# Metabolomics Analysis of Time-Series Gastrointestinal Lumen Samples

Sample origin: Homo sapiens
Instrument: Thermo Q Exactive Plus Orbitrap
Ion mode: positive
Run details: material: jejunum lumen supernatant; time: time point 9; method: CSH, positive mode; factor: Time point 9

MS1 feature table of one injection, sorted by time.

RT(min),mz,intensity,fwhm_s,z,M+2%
0.45,264.182,4.2e5,3,-,-
0.45,308.187,4.0e5,3,1,-
0.45,151.112,3.8e5,3,-,-
0.45,155.107,3.7e5,3,-,-
0.45,188.129,3.6e5,3,-,-
0.45,352.234,3.6e5,4,-,-
0.45,217.155,3.4e5,2,-,-
0.45,197.129,3.1e5,4,-,-
0.45,198.150,3.1e5,4,-,-
0.45,238.202,2.9e5,2,-,-
0.45,215.140,2.9e5,2,-,-
0.45,230.176,2.8e5,5,-,-
0.45,186.150,2.8e5,3,-,-
0.45,203.140,2.6e5,2,-,-
0.45,211.145,2.5e5,3,-,-
0.45,183.102,2.5e5,2,-,-
0.45,343.186,2.5e5,2,-,-
0.45,288.182,2.4e5,3,-,-
0.45,279.172,2.4e5,3,-,-
0.45,207.060,2.3e5,2,-,-
0.45,122.097,2.1e5,6,-,-
0.45,347.232,2.1e5,2,-,-
0.45,145.077,2.0e5,2,-,-
0.45,210.171,2.0e5,2,-,-
0.45,133.102,2.0e5,3,-,-
0.45,142.123,1.8e5,2,-,-
0.45,563.358,1.7e5,5,-,-
0.45,329.159,1.6e5,3,-,-
0.45,331.188,1.6e5,2,-,-
0.45,274.166,1.6e5,3,-,-
0.45,494.296,1.5e5,5,-,-
0.45,267.122,1.5e5,2,-,-
0.45,341.159,1.5e5,2,-,-
0.45,476.309,1.5e5,2,-,-
0.45,274.214,1.4e5,2,-,-
0.45,245.187,1.4e5,2,-,-
0.45,240.182,1.3e5,6,-,-
0.45,579.353,1.3e5,4,-,-
0.45,199.181,1.3e5,2,-,-
0.45,310.212,1.3e5,2,-,-
0.45,247.155,1.3e5,3,-,-
0.45,564.362,1.2e5,3,-,-
0.45,210.059,1.2e5,4,-,-
0.45,316.213,1.2e5,4,-,-
0.45,491.230,1.2e5,2,-,-
0.45,243.171,1.2e5,4,-,-
0.45,144.175,1.1e5,2,-,-
0.45,128.144,1.1e5,2,-,-
0.45,228.161,1.1e5,4,-,-
0.46,490.266,5.0e5,2,1,-
0.46,233.187,2.4e5,3,-,-
0.46,270.219,2.4e5,3,-,-
0.46,310.203,2.0e5,4,-,-
0.46,302.198,1.9e5,3,-,-
0.46,169.087,1.7e5,6,-,-
0.46,332.208,1.4e5,4,-,-
0.46,565.374,1.4e5,3,-,-
0.46,260.151,1.3e5,6,-,-
0.46,211.134,1.2e5,5,-,-
0.46,343.175,1.0e5,3,-,-
0.47,325.250,5.3e5,2,-,-
0.47,214.149,5.0e5,11,-,-
0.47,468.284,4.6e5,2,-,-
0.47,336.240,2.8e5,2,-,-
0.47,238.100,2.7e5,3,-,-
0.47,216.161,2.7e5,3,-,-
0.47,513.342,2.0e5,2,-,-
0.47,280.177,2.0e5,2,-,-
0.47,290.198,1.9e5,3,-,-
0.47,304.177,1.6e5,6,-,-
0.47,272.151,1.5e5,5,-,-
0.47,167.107,1.5e5,4,-,-
0.47,561.342,1.3e5,3,-,-
0.47,330.229,1.2e5,5,-,-
0.47,262.166,1.2e5,3,-,-
0.47,274.203,1.2e5,3,-,-
0.47,236.150,1.2e5,2,-,-
0.47,242.176,1.1e5,3,-,-
0.47,153.092,1.1e5,3,-,-
0.48,544.270,7.0e5,2,1,-
0.48,999.606,5.0e5,2,-,-
0.48,236.169,3.9e5,4,-,-
0.48,346.224,3.3e5,4,-,-
0.48,212.166,3.1e5,4,-,-
0.48,366.250,3.0e5,2,-,-
0.48,499.323,2.9e5,2,-,-
0.48,538.253,2.8e5,2,-,-
0.48,318.193,2.7e5,4,-,-
0.48,248.150,2.5e5,2,-,-
0.48,358.272,2.4e5,2,-,-
0.48,520.332,2.4e5,2,-,-
0.48,567.347,2.1e5,2,-,-
0.48,259.155,2.0e5,2,-,-
0.48,231.171,2.0e5,2,-,-
0.48,294.193,1.8e5,2,-,-
0.48,276.182,1.8e5,2,-,-
0.48,304.213,1.8e5,4,-,-
0.48,171.102,1.7e5,2,-,-
0.48,300.218,1.7e5,3,-,-
0.48,129.331,1.5e5,2,-,-
0.48,590.423,1.5e5,1,-,-
0.48,612.258,1.4e5,2,-,-
0.48,348.203,1.4e5,2,-,-
0.48,257.223,1.2e5,2,-,-
0.48,227.092,1.2e5,2,-,-
0.48,275.234,1.1e5,2,-,-
0.48,227.129,1.1e5,2,-,-
0.48,129.334,1.0e5,2,-,-
0.48,156.139,1.0e5,3,-,-
0.49,306.192,6.5e5,4,1,-
0.49,320.208,5.1e5,2,-,-
0.49,271.155,4.9e5,3,1,-
0.49,333.146,4.4e5,3,-,-
0.49,322.224,3.9e5,2,-,-
0.49,149.060,2.8e5,2,-,-
0.49,382.245,2.8e5,2,-,-
0.49,245.224,2.7e5,2,-,-
0.49,318.229,2.3e5,3,-,-
0.49,348.240,2.0e5,2,-,-
0.49,503.306,1.8e5,2,-,-
0.49,214.110,1.8e5,12,-,-
0.49,299.148,1.7e5,4,-,-
0.49,606.242,1.7e5,2,-,-
0.49,288.218,1.5e5,3,-,-
0.49,376.235,1.4e5,4,-,-
0.49,364.271,1.4e5,2,-,-
0.49,225.160,1.4e5,2,-,-
0.49,125.074,1.3e5,3,-,-
0.49,408.261,1.3e5,2,-,-
0.49,556.333,1.2e5,3,-,-
0.49,362.255,1.1e5,2,-,-
0.49,255.160,1.1e5,2,-,-
0.49,586.434,1.0e5,3,-,-
0.49,312.218,1.0e5,2,-,-
0.49,347.162,5.0e5,2,-,-
0.49,311.148,3.5e5,2,-,-
0.49,235.155,2.6e5,2,-,-
0.49,186.223,2.6e5,2,-,-
0.49,274.145,1.9e5,3,-,-
0.49,216.196,1.8e5,3,-,-
0.49,397.308,1.6e5,2,-,-
0.49,290.234,1.6e5,3,-,-
0.49,214.071,1.5e5,6,-,-
0.49,404.266,1.4e5,4,-,-
0.49,360.240,1.2e5,4,-,-
0.49,388.177,1.2e5,3,-,-
0.49,300.182,1.2e5,2,-,-
0.49,436.256,1.1e5,2,-,-
0.49,252.182,1.1e5,2,-,-
0.49,390.250,1.1e5,4,-,-
0.49,158.191,1.0e5,2,-,-
0.50,224.187,6.8e5,2,-,-
0.50,314.234,5.6e5,2,-,-
0.50,180.175,4.1e5,1,-,-
0.50,252.218,4.0e5,2,-,-
0.50,332.245,2.8e5,3,-,-
0.50,269.176,2.7e5,3,-,-
0.50,309.228,2.6e5,2,-,-
0.50,495.381,2.5e5,2,-,-
0.50,451.328,2.5e5,1,-,-
0.50,522.326,2.5e5,2,-,-
0.50,558.348,2.4e5,2,-,-
0.50,540.338,2.0e5,2,-,-
0.50,123.081,1.9e5,7,-,-
0.50,208.171,1.7e5,1,-,-
0.50,504.317,1.7e5,2,-,-
0.50,420.261,1.6e5,3,-,-
0.50,227.165,1.6e5,2,-,-
0.50,309.169,1.5e5,3,-,-
0.50,338.234,1.4e5,2,-,-
0.50,225.149,1.2e5,4,-,-
0.51,510.282,6.6e5,2,-,-
0.51,280.228,5.1e5,2,-,-
0.51,362.219,4.4e5,3,-,-
0.51,315.135,4.3e5,3,1,-
0.51,353.218,3.5e5,1,-,-
0.51,504.264,3.5e5,2,1,-
0.51,356.245,3.2e5,2,-,-
0.51,334.187,3.0e5,2,-,-
0.51,214.181,2.9e5,3,-,-
0.51,572.253,2.8e5,2,-,-
0.51,402.287,2.7e5,2,-,-
0.51,276.145,2.1e5,1,-,-
0.51,324.203,1.9e5,1,-,-
0.51,392.266,1.4e5,4,-,-
0.51,142.160,1.3e5,3,-,-
0.51,326.234,1.1e5,2,-,-
0.52,171.150,4.3e5,9,-,-
0.52,308.208,4.2e5,2,-,-
0.52,350.255,2.9e5,6,1,-
0.52,320.245,2.5e5,3,-,-
0.52,381.313,1.8e5,3,-,-
0.52,384.276,1.7e5,2,-,-
0.52,436.344,1.7e5,8,-,-
0.52,640.241,1.3e5,2,-,-
0.52,259.239,1.3e5,2,-,-
0.52,578.270,1.2e5,2,-,-
0.52,195.139,1.1e5,4,-,-
0.53,348.276,6.0e5,2,-,-
0.53,278.161,3.4e5,2,-,-
0.53,350.219,2.8e5,2,-,-
0.53,201.113,2.8e5,2,-,-
0.53,247.155,1.9e5,3,-,-
0.53,446.313,1.8e5,3,-,-
0.53,356.281,1.1e5,1,-,-
0.53,264.233,6.5e5,2,-,-
0.53,144.983,3.2e5,60,-,-
0.53,336.203,3.2e5,2,-,-
0.53,341.159,2.6e5,2,-,-
0.53,474.345,2.6e5,2,-,-
0.53,322.187,2.1e5,4,-,-
0.53,301.166,1.8e5,2,-,-
0.53,173.166,1.5e5,2,-,-
0.53,354.265,1.0e5,2,-,-
0.54,376.271,1.7e5,3,-,-
0.55,135.102,6.2e5,8,-,-
0.55,328.250,1.7e5,2,-,-
0.55,376.159,1.4e5,2,-,-
0.55,382.245,1.0e5,2,-,-
0.56,193.160,4.2e5,3,1,-
0.56,175.149,3.4e5,2,-,-
0.56,281.196,3.2e5,2,-,-
0.56,211.171,2.8e5,4,-,-
0.56,338.219,2.2e5,2,-,-
0.56,316.250,2.1e5,3,-,-
0.56,272.234,1.8e5,3,-,-
0.56,386.292,1.6e5,2,-,-
0.56,315.302,1.2e5,3,-,-
0.57,320.208,4.0e5,3,-,-
0.57,484.311,3.5e5,2,-,-
0.57,233.176,3.2e5,2,-,-
0.57,292.265,2.0e5,2,-,-
0.57,261.111,1.8e5,2,-,-
0.57,506.293,1.6e5,2,-,-
0.57,163.076,1.2e5,2,-,-
0.57,239.129,1.2e5,2,-,-
0.57,340.250,1.1e5,4,-,-
0.57,288.923,3.4e5,4,-,-
0.57,220.935,2.3e5,4,-,-
0.57,215.128,2.3e5,2,-,-
0.57,278.894,1.3e5,4,-,-
0.57,356.911,1.3e5,4,-,-
0.57,198.197,1.2e5,3,-,-
0.58,146.981,1.7e5,38,-,-
0.58,380.266,1.3e5,2,-,-
0.58,214.958,1.3e5,8,-,-
0.59,458.236,3.4e5,1,-,-
0.59,418.224,3.0e5,1,-,-
0.59,506.331,1.1e5,2,-,-
0.60,488.303,6.0e5,2,1,-
0.60,474.287,5.7e5,2,-,-
0.60,409.164,4.5e5,2,-,-
0.60,546.343,4.2e5,2,-,-
0.60,460.271,3.9e5,3,1,-
0.60,445.235,3.8e5,2,1,-
0.60,267.124,3.7e5,2,-,-
0.60,254.213,2.8e5,2,-,-
0.60,272.223,2.3e5,2,-,-
0.60,384.276,2.2e5,3,-,-
0.60,418.281,1.7e5,2,-,-
0.60,279.095,1.7e5,2,-,-
0.60,483.295,1.6e5,1,-,-
0.60,506.351,1.6e5,3,-,-
0.60,366.265,1.4e5,2,-,-
0.60,430.318,1.1e5,2,-,-
0.60,354.265,1.1e5,4,-,-
0.60,229.144,1.0e5,4,-,-
0.60,481.365,6.4e5,3,-,-
0.60,214.033,5.5e5,14,-,-
0.60,508.376,4.9e5,2,1,-
0.60,537.428,4.9e5,2,1,-
0.60,937.588,4.8e5,2,1,-
0.60,236.169,4.5e5,5,-,-
0.60,959.570,4.2e5,2,1,12
0.60,916.666,4.1e5,3,1,-
0.60,339.270,3.7e5,2,-,-
0.60,453.332,3.5e5,2,-,-
0.60,449.339,3.3e5,2,-,-
0.60,523.413,2.5e5,2,-,-
0.60,381.313,2.0e5,4,-,-
0.60,400.308,2.0e5,3,-,-
0.60,918.614,1.9e5,2,-,-
0.60,330.265,1.9e5,3,-,-
0.60,123.843,1.8e5,2,-,-
0.60,376.234,1.8e5,2,-,-
0.60,493.365,1.5e5,2,-,-
0.60,159.027,1.1e5,25,-,-
0.61,260.151,2.8e5,3,-,-
0.61,258.099,2.0e5,54,-,-
0.61,199.181,1.5e5,4,-,-
0.62,287.150,5.2e5,2,-,-
0.62,243.124,2.6e5,2,-,-
0.62,198.178,2.5e5,9,-,-
0.62,288.182,1.9e5,2,-,-
0.62,214.145,3.8e5,3,-,-
0.62,125.987,3.0e5,26,-,-
0.62,624.246,2.1e5,5,-,-
0.62,291.218,1.8e5,2,-,-
0.62,562.275,1.7e5,5,-,-
0.62,346.260,1.2e5,3,-,-
0.63,556.258,3.7e5,5,1,-
0.63,343.297,3.7e5,1,-,-
0.63,219.139,2.0e5,2,-,-
0.63,694.457,1.1e5,3,-,-
0.64,488.269,6.6e5,3,1,-
0.64,508.377,5.8e5,2,-,-
0.64,937.587,5.6e5,2,1,14
0.64,551.444,5.4e5,2,1,-
0.64,139.124,5.0e5,12,-,-
0.64,339.270,2.5e5,2,-,-
0.64,523.413,2.2e5,2,-,-
0.64,329.007,2.1e5,2,-,-
0.64,478.249,1.9e5,1,-,-
0.64,965.586,1.8e5,2,-,-
0.64,436.344,1.8e5,4,-,-
0.64,230.401,1.5e5,3,-,-
0.64,198.196,1.3e5,5,-,-
0.64,494.287,6.4e5,5,1,-
0.64,327.010,2.1e5,2,-,-
0.64,404.302,1.8e5,3,-,-
0.64,372.068,1.5e5,2,-,-
0.65,286.145,6.7e5,2,-,-
0.65,432.331,4.2e5,3,-,-
0.65,409.258,3.4e5,2,-,-
0.66,214.068,1.0e5,3,-,-
0.67,410.292,4.2e5,3,-,-
0.67,364.235,1.6e5,3,-,-
0.68,419.242,6.6e5,2,1,-
0.68,442.318,5.4e5,2,-,-
0.68,414.287,2.8e5,2,-,-
0.68,346.224,2.8e5,2,-,-
0.68,341.197,2.5e5,2,-,-
0.68,508.366,1.4e5,2,-,-
0.69,301.166,1.7e5,2,-,-
0.70,249.207,3.0e5,2,-,-
0.70,256.228,1.9e5,4,-,-
0.70,172.170,1.7e5,3,-,-
0.70,465.305,1.5e5,2,-,-
0.70,406.245,1.4e5,3,-,-
0.70,343.133,1.0e5,1,-,-
0.71,484.365,3.4e5,2,-,-
0.71,209.155,1.1e5,2,-,-
0.71,135.102,6.1e5,6,-,-
0.71,309.228,4.3e5,2,-,-
0.71,344.281,3.4e5,2,-,-
0.71,301.286,2.5e5,2,-,-
0.71,415.318,2.4e5,2,-,-
0.71,437.375,1.1e5,3,-,-
0.72,242.285,3.6e5,1,-,-
0.72,290.270,1.1e5,2,-,-
0.73,216.196,6.0e5,2,-,-
0.73,414.371,5.2e5,2,-,-
0.73,385.319,3.8e5,2,-,-
0.74,214.149,4.6e5,11,-,-
0.74,142.004,2.8e5,33,-,-
0.74,217.163,2.3e5,3,-,-
0.74,376.177,2.7e5,1,-,-
0.74,124.087,1.3e5,20,-,-
0.75,332.151,4.2e5,2,-,-
0.75,330.265,3.8e5,2,-,-
0.75,227.202,3.8e5,2,-,-
0.75,219.175,3.0e5,3,-,-
0.75,282.244,3.0e5,2,-,-
0.75,315.124,2.8e5,2,-,-
0.75,295.228,2.3e5,3,-,-
0.75,352.286,2.0e5,2,-,-
0.75,362.270,1.2e5,1,-,-
0.76,135.117,6.2e5,1,-,-
0.76,298.275,4.9e5,2,-,-
0.76,337.237,4.9e5,2,-,-
0.76,316.286,4.4e5,1,-,-
0.76,373.259,4.2e5,1,-,-
0.76,394.297,4.0e5,2,-,-
0.76,293.211,2.8e5,1,-,-
0.76,414.324,1.3e5,1,-,-
0.76,324.275,1.2e5,2,-,-
0.76,335.221,1.2e5,4,-,-
0.76,241.228,1.1e5,3,-,-
0.76,276.200,1.1e5,2,-,-
0.77,280.265,2.6e5,3,-,-
0.77,198.177,2.1e5,5,-,-
0.77,302.142,1.6e5,2,-,-
0.77,219.196,1.3e5,2,-,-
0.77,343.333,1.2e5,4,-,-
0.78,214.068,1.5e5,15,-,-
0.78,282.906,1.3e5,24,-,-
0.79,278.894,1.8e5,45,-,-
0.79,198.197,1.2e5,32,-,-
0.79,290.197,1.1e5,6,-,-
0.80,273.171,2.4e5,5,1,-
0.81,135.102,6.0e5,3,-,-
0.81,288.923,4.9e5,46,-,-
0.81,346.882,1.0e5,18,-,-
0.84,214.031,3.7e5,3,-,-
0.84,318.229,1.7e5,6,-,-
0.84,412.307,1.4e5,4,1,-
0.85,135.102,5.6e5,3,1,-
0.85,360.312,2.7e5,4,1,-
0.85,332.281,1.7e5,4,1,-
0.87,214.035,4.5e5,10,-,-
